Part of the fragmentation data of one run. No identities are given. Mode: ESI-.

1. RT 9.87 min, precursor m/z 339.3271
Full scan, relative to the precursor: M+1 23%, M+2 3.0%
    238.1338,16
    339.3271,999

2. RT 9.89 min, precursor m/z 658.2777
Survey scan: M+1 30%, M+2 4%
    284.2607,999
    593.3116,899

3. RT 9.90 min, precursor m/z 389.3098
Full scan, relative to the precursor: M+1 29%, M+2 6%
    329.2921,999
    330.2821,655

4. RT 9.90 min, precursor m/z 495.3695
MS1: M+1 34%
    113.0248,144
    167.0339,246
    185.0448,100
    295.1580,85
    363.1854,999
    364.1823,244
    365.1907,121
    433.2632,600
    434.2559,94
    435.2611,111

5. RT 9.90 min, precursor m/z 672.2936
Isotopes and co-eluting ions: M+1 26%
    284.2599,255
    285.2626,103
    339.3260,999
    339.3834,120
    340.1425,103
    340.3314,621
    341.3317,218
    468.2494,101

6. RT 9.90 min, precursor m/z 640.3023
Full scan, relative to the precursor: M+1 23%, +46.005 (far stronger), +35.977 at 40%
    126.9043,470
    161.0992,231
    283.2657,999
    638.4872,117

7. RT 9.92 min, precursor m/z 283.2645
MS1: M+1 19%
    265.2560,8
    283.2646,999

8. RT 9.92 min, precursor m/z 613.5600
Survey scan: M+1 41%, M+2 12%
    283.2648,999
    284.2683,162

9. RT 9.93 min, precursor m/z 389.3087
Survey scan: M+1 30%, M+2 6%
    329.2926,999
    330.2928,517

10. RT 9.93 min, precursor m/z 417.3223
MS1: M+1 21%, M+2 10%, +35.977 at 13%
    111.0808,999
    255.2333,796

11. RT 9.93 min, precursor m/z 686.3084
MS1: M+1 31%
    126.9047,999
    283.2662,285
    312.2921,823
    313.2982,277
    391.0214,172
    454.3264,155
    456.2671,227
    496.2849,269
    516.2875,180
    517.2845,210
    641.5708,810
    642.5749,399

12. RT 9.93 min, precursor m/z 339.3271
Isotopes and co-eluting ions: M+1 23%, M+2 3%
    162.1014,19
    339.3271,999

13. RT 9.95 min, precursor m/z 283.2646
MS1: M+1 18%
    283.2646,999
    283.2857,8

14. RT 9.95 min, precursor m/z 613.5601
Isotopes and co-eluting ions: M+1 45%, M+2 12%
    283.2645,999
    284.2677,146

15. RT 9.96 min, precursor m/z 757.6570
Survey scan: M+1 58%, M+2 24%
    283.2647,999
    284.2677,168
    473.3853,46

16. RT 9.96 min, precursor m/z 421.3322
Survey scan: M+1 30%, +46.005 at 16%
    403.3206,999

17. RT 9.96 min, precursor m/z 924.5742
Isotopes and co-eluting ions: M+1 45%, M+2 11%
    283.2646,999
    284.2673,131

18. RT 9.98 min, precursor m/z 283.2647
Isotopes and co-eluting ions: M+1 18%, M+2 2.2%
    265.2544,7
    283.2643,999

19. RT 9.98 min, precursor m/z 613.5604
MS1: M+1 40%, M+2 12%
    283.2648,999
    284.2680,159

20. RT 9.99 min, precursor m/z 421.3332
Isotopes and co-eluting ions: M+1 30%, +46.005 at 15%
    403.3242,999

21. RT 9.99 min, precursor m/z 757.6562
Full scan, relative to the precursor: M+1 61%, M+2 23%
    126.9053,57
    283.2645,999
    284.2690,138

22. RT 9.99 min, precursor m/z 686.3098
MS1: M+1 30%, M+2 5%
    126.9055,337
    283.2635,234
    312.2905,999
    313.2853,283
    313.2949,616
    456.2607,145
    457.2724,157
    476.2748,184
    641.5737,808
    642.5831,260

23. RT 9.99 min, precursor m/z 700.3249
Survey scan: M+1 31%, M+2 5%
    126.9055,89
    283.2634,146
    312.2917,999
    313.2938,205
    456.2717,266
    476.2716,93
    476.2816,88
    496.2849,134
    516.2922,202
    517.2918,101
    641.5714,496
    642.5788,480

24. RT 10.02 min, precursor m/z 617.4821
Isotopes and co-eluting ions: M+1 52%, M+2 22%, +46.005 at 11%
    283.2643,840
    284.2664,999
    285.2748,184
    363.1849,984
    364.1866,118
    364.1961,123
    395.9310,105
    531.3720,848
    532.3751,401
    533.3727,164
    601.4506,716
    602.4562,396
    603.4554,130
    617.4792,619

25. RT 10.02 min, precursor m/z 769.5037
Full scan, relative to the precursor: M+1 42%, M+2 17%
    126.9047,376
    153.0003,50
    245.8336,53
    255.2337,231
    300.2061,55
    303.2318,150
    304.2367,55
    436.8728,66
    761.5359,50
    767.4862,300
    769.5002,999

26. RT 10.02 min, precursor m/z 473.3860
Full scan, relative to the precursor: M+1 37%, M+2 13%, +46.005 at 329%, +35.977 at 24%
    219.0898,331
    473.3891,999

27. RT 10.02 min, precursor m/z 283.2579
    283.2647,999
    283.2908,8

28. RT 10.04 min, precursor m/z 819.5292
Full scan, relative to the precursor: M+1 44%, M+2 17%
    473.4790,38
    819.5295,999

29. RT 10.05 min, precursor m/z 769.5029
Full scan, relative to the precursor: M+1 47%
    126.9047,274
    152.9979,53
    255.2337,221
    283.2626,53
    301.2142,66
    303.2381,124
    304.2379,54
    463.2941,53
    531.2552,61
    767.4869,360
    769.5008,999

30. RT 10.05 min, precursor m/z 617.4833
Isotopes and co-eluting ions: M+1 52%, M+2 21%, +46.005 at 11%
    140.9375,80
    283.2627,448
    284.2685,415
    285.2671,215
    363.1862,999
    363.2069,105
    364.1895,285
    531.3730,770
    532.3732,165
    533.3743,124
    601.4525,423
    602.4537,417
    603.4543,165
    617.4830,149

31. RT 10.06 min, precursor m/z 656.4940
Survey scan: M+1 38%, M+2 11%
    221.1516,257
    374.2338,317
    397.1320,250
    610.4788,270
    610.5046,277
    656.4927,999

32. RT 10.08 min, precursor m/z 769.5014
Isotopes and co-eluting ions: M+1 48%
    126.9054,830
    210.0586,98
    247.1700,103
    255.2322,337
    256.2370,103
    293.1747,111
    767.4797,541
    769.5031,999

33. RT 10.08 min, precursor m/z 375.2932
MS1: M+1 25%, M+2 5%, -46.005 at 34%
    299.0448,999

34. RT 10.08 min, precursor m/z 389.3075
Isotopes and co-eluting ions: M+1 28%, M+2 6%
    329.2927,999

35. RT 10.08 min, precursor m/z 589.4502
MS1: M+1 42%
    241.2176,999
    242.2211,123
    255.2330,267
    256.2382,125
    257.2393,78
    283.2657,248
    284.2685,135
    333.2127,85
    347.2282,262
    348.2287,142
    365.1644,83
    533.3486,95
    534.3547,80
    589.4479,997

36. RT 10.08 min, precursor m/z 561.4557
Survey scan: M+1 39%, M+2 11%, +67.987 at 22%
    561.4321,275
    561.4561,999

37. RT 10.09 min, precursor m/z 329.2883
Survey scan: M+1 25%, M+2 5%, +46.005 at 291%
    269.2500,79
    282.2497,77
    283.2638,999
    284.2672,306
    313.2534,140
    329.2880,840

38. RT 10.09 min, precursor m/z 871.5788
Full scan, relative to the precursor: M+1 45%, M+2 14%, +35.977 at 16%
    197.1188,350
    199.1340,999
    235.0821,251
    253.0910,199
    255.2325,690
    417.2179,230
    491.3237,643
    492.3237,235
    673.4534,371
    674.4418,230
    675.4522,199
    786.5057,230
    871.5845,952

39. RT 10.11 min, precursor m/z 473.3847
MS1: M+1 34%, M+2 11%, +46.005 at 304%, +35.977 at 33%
    473.3863,999

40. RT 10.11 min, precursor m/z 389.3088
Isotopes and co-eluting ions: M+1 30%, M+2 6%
    329.2895,999

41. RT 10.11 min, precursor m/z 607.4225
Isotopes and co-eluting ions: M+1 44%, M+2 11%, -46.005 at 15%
    561.4272,999

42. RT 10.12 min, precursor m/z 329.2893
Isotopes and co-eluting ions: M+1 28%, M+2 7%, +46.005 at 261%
    221.1547,45
    283.2645,999
    284.2669,222
    311.2776,76
    312.2814,49
    313.2576,68
    314.2603,53
    329.2878,941

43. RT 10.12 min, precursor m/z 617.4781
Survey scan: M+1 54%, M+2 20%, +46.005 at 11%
    255.2358,171
    283.2635,137
    284.2648,102
    363.1853,807
    364.1869,289
    531.3729,999
    532.3754,254
    533.3770,114
    601.4519,639
    602.4586,327
    603.4558,64
    617.4859,256

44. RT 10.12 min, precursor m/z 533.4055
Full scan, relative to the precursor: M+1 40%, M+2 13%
    126.9053,61
    473.3851,999
    474.3625,45
    474.3874,381
    475.3907,103

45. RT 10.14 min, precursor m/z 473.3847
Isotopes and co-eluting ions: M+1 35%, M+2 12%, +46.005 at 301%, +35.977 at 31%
    242.8777,150
    473.3889,999

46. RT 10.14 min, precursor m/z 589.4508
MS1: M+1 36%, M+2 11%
    126.9045,126
    241.2166,611
    242.2183,146
    255.2352,245
    283.2620,335
    333.2075,84
    333.2117,84
    347.2251,229
    528.4274,210
    529.4257,106
    533.3475,112
    534.3561,101
    589.4505,999

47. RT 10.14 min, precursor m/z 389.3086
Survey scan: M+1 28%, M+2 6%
    329.2866,999

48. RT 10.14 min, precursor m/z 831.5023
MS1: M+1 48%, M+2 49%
    134.8958,132
    235.0799,183
    249.1884,93
    255.2338,169
    283.2639,114
    309.2089,144
    531.1937,114
    785.6412,93
    785.6664,999
    786.6644,371
    787.6666,134
    787.6873,93
    795.5225,97
    831.5056,542

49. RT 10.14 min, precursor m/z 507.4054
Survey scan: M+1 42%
    460.3284,999

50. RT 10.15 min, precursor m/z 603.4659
    124.9242,490
    126.9055,999
    126.9209,715
    255.2321,533
    347.2287,599
    603.4656,878

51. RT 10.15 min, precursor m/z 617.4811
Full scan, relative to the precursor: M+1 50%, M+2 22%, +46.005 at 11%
    126.9048,132
    283.2655,124
    284.2692,113
    363.1860,999
    363.2108,113
    364.1879,330
    365.1815,105
    445.9799,84
    531.3735,648
    532.3748,365
    533.3670,92
    601.4454,472
    602.4529,424
    617.4825,309

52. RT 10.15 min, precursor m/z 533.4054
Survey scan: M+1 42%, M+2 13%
    473.3846,999
    474.3882,327
    475.3900,60

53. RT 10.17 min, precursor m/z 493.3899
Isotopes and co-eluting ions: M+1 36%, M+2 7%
    127.0414,129
    363.1852,999
    433.2638,527

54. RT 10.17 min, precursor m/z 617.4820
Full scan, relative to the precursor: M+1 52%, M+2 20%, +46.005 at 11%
    281.2442,117
    283.2665,274
    284.2693,239
    363.1855,879
    364.1864,276
    531.3741,999
    532.3760,250
    601.4484,903
    602.4483,500
    603.4582,210
    617.4849,550

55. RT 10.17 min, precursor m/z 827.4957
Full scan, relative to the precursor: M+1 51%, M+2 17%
    179.0544,61
    229.1965,200
    235.0815,89
    247.1719,112
    253.0930,144
    273.1872,999
    274.1897,128
    275.2022,908
    276.2065,120
    301.2179,78
    509.2729,133
    511.2909,315
    512.2902,83
    767.4776,67

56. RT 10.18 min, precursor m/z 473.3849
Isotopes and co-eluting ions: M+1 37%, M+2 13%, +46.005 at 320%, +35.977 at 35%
    423.3255,113
    473.3834,999

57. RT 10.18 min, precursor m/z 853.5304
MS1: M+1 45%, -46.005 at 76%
    116.9291,201
    126.9052,793
    179.0541,348
    217.1266,186
    255.2339,857
    256.2390,323
    315.1955,553
    333.2102,999
    334.2085,255
    491.3199,598
    551.2843,328
    552.2941,211
    807.5262,759
    808.5343,436

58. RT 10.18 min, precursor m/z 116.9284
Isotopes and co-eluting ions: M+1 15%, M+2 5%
    100.9262,377
    116.9287,999

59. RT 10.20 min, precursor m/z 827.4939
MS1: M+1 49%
    126.9054,54
    179.8195,43
    229.1972,139
    253.0923,219
    273.1864,999
    274.1880,97
    275.2013,686
    276.2042,131
    301.2166,97
    509.2763,79
    511.2914,355
    512.2945,96
    767.4692,79
    768.4791,54

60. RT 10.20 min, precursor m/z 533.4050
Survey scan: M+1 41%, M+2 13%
    126.9044,60
    473.3835,999
    474.3881,410
    475.3847,65

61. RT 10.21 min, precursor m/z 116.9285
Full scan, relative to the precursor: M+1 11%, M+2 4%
    100.9260,521
    116.9275,999

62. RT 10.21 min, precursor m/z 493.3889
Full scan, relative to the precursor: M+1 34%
    363.1849,999
    433.2630,947

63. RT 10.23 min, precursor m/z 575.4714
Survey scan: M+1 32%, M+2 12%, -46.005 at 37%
    143.0709,71
    241.2180,169
    242.2202,87
    310.2339,53
    365.1627,51
    510.2655,61
    528.4258,209
    529.4292,54
    531.3781,59
    536.1566,53
    575.4717,999

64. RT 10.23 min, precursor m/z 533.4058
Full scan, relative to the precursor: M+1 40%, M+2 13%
    473.3840,999
    474.3862,384
    475.3861,110

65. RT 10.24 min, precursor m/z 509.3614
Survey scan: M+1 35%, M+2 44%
    126.9061,999
    309.1087,999

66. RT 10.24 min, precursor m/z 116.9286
    100.9265,999
    116.9281,636

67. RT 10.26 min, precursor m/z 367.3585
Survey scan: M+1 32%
    367.3581,999

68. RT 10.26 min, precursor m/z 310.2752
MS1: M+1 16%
    265.2492,212
    310.2736,999

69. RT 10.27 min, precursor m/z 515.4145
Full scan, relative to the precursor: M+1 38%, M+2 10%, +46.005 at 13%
    475.3593,51
    515.4151,999

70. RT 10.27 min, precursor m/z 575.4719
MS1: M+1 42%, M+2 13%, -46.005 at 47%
    241.2164,324
    333.2127,72
    528.4276,224
    529.4255,95
    542.2019,61
    575.4714,999

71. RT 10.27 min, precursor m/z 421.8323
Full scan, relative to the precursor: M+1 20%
    126.9029,999

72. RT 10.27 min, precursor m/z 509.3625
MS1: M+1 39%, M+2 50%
    364.0564,999

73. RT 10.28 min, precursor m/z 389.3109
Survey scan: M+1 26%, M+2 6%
    329.2899,999

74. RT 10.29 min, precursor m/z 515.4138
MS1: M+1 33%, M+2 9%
    126.9064,28
    515.4135,999

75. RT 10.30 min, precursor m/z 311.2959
    265.2520,42
    311.2945,999

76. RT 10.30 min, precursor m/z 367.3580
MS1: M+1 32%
    367.3562,999

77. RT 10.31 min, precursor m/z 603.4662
    126.9048,487
    126.9222,208
    129.0567,98
    255.2348,345
    256.2344,89
    269.2466,149
    601.3569,101
    603.4675,999

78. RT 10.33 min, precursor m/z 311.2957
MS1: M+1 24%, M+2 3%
    267.2699,43
    311.2950,999

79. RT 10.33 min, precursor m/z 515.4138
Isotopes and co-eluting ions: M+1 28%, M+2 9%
    438.3075,46
    515.4146,999

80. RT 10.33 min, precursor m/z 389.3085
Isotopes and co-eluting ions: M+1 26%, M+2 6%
    329.2878,999

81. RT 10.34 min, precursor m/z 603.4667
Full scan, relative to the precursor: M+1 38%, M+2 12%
    124.9246,154
    126.9062,848
    126.9233,392
    241.2189,202
    255.2268,93
    255.2360,375
    347.2266,112
    603.4669,999

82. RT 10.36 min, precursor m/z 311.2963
    311.2963,999

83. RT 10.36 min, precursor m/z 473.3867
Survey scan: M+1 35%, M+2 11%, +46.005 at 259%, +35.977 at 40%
    387.2773,220
    473.3856,999

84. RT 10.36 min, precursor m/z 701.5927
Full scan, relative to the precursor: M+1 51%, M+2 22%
    211.1314,62
    312.2786,65
    312.2906,254
    367.3592,81
    368.3598,59
    369.3506,59
    369.3642,72
    476.2758,78
    496.2797,93
    516.2927,64
    641.5721,999
    642.5770,787
    643.5713,272

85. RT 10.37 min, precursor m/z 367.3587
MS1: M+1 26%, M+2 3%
    126.9051,13
    367.3581,999

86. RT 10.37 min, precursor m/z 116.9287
    100.9259,472
    116.9287,999

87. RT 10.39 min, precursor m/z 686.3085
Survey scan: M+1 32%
    116.9294,181
    126.9064,469
    313.2894,171
    641.5721,999
    642.5679,278

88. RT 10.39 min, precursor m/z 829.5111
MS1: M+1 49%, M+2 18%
    275.2021,999
    276.2069,115
    511.2905,87
    785.6679,64

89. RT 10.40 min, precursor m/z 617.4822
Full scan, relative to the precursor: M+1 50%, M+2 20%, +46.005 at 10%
    126.9058,136
    126.9237,89
    283.2607,97
    284.2693,138
    363.1840,999
    364.1865,102
    365.1800,126
    512.7584,78
    531.3737,660
    532.3721,225
    533.3779,84
    601.4486,712
    602.4572,241
    617.4828,453

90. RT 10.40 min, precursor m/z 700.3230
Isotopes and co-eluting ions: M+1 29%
    155.0685,53
    255.2270,61
    284.9905,53
    312.2918,402
    367.3585,496
    368.3611,348
    369.3654,53
    477.2782,58
    497.2903,61
    641.5408,71
    641.5732,999
    642.5436,60
    642.5750,247
    698.5993,62

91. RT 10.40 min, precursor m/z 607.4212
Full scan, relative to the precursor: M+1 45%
    116.9300,500
    124.9226,512
    225.1833,474
    255.2358,577
    315.2569,474
    367.3569,999

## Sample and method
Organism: Asparagopsis taxiformis
MS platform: Bruker timsTOF
Preparation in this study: Freeze-dried biomass extracted with DCM:MeOH 2:1, fractionated by VLC (B', D', F', H', I'); Kinetex C18 reversed phase, water/acetonitrile with formic acid gradient, timsTOF Pro 2, negative ESI, DDA.
Study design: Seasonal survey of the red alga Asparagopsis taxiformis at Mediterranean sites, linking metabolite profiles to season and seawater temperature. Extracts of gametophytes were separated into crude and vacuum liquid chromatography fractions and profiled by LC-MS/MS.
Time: Summer
Sampling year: 2021
Material: gametophyte thalli
Sample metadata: chromatography: Reversed phase; Phenomenex Kinetex C18 (50 x 2.1mm,1.7um)
Dataset: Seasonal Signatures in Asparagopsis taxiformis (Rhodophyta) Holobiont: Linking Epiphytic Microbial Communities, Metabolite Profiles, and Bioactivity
